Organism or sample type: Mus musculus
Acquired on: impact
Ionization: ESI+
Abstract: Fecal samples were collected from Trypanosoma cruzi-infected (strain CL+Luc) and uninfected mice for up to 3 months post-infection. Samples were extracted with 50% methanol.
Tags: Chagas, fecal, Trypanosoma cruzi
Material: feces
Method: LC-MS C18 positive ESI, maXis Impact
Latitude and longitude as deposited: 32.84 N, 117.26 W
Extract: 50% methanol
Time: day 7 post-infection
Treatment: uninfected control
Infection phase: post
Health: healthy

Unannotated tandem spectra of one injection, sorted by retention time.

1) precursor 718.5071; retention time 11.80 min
strong (>30%): 715.2341 714.9797 679.4651 621.4180 583.3958 563.3793 554.3757 525.3522 505.3374 496.3321 467.3120 447.2950 438.2905 409.2720 389.2533 380.2493 371.2427 313.2004 233.1780 186.1272 175.1365 117.0956

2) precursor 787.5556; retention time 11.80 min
strong (>30%): 740.8445 740.5105 740.1743 737.5026 725.8276 679.4584 562.3684 505.3414 504.3277 475.3091 467.3184 447.2973 446.2844 438.2921 417.2695 409.2690 405.2477 233.1788 186.1273 175.1370 157.1254 117.0954

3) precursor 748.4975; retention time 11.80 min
strong (>30%): 726.5035 726.1704 725.8358 725.5005
medium (5-30%): 745.5134 745.1813 744.8449 726.8370
weak (<5%): 746.5246 746.1682 745.8413 744.5075 728.5034 727.5073 727.1702 726.6888 726.6377 726.0225 725.3466 704.2249 621.4241 438.2817

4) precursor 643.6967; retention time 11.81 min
strong (>30%): 641.6838 641.4277 640.9162 640.4109 613.4089 595.3733 583.3957 518.3438 511.3315 475.3110 467.3089 460.2993 446.2898 424.2740
medium (5-30%): 641.9300 584.3794 540.3621 526.8529 511.8370 496.3336 463.2905 439.2810

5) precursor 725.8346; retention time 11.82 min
strong (>30%): 725.8348
medium (5-30%): 679.4613 621.4197 525.3528 505.3359 496.3324 467.3108 447.2940 438.2906 409.2700
weak (<5%): 563.3777 554.3736 525.8553 496.8333 467.8121 438.7924 409.7720 389.2534 380.2486 186.1277 175.1366 117.0956

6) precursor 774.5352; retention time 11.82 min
strong (>30%): 774.5336
medium (5-30%): 726.1672 725.8341 725.5019 482.3179 438.2913 424.2747
weak (<5%): 767.5161 679.4612 511.8366 511.3383 505.3403 496.3324 467.3151 453.8000 453.2968 447.2922 409.2697 380.2471 175.1373 157.1271 117.0966

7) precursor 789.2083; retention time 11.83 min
strong (>30%): 789.2084
medium (5-30%): 117.0959
weak (<5%): 737.5002 726.1695 725.8366 725.4976 621.4200 563.3770 562.3717 505.3368 504.3291 496.3329 475.3104 467.3121 447.2908 446.2882 438.2903 417.2671 409.2660 388.2487 175.1371 99.0851

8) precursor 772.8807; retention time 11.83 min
strong (>30%): 737.5023 726.1705 725.8349 725.4993 511.3390 482.3150 453.2950 395.2524 233.1770 175.1367 117.0955
medium (5-30%): 767.5103 726.5060 709.4717 679.4608 569.3765 525.3498 496.3336 467.3118 438.2911 424.2754 409.2693

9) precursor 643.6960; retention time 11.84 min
strong (>30%): 641.9254 641.6818 641.4217 640.9194 640.4150 577.3808 525.3533 512.3342 504.3265 496.3310 490.3135 483.3065 467.3082 446.2913 438.2928 433.2759 431.2787 425.2672 380.2471 373.2426 371.2425 157.1283

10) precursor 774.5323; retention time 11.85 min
strong (>30%): 774.5317
medium (5-30%): 726.1698 725.8345 725.4984 496.3342 482.3177
weak (<5%): 737.5008 726.5010 540.3559 525.3541 511.3351 467.3121 453.2958 447.2947 438.2896 419.2657 409.2691 395.2550 389.2525 175.1362 117.0954 99.0850

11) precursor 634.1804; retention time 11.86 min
strong (>30%): 634.1779
medium (5-30%): 631.4073 576.3865 496.3260 409.2717 226.9536 158.9676
weak (<5%): 632.4084 631.1720 584.3970 583.3917 569.3832 525.3534 490.8185 489.3195 482.3197 467.3138 432.2660 424.2753 380.2447 366.2228 359.2200

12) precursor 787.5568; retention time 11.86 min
strong (>30%): 753.4975 737.4994 725.4977 679.4648 621.4211 563.3772 533.3484 505.3396 504.3276 475.3094 467.3075 463.2886 447.2937 446.2922 438.7909 438.2946 417.2659 409.2699 389.2515 175.1362 117.0960 99.0842
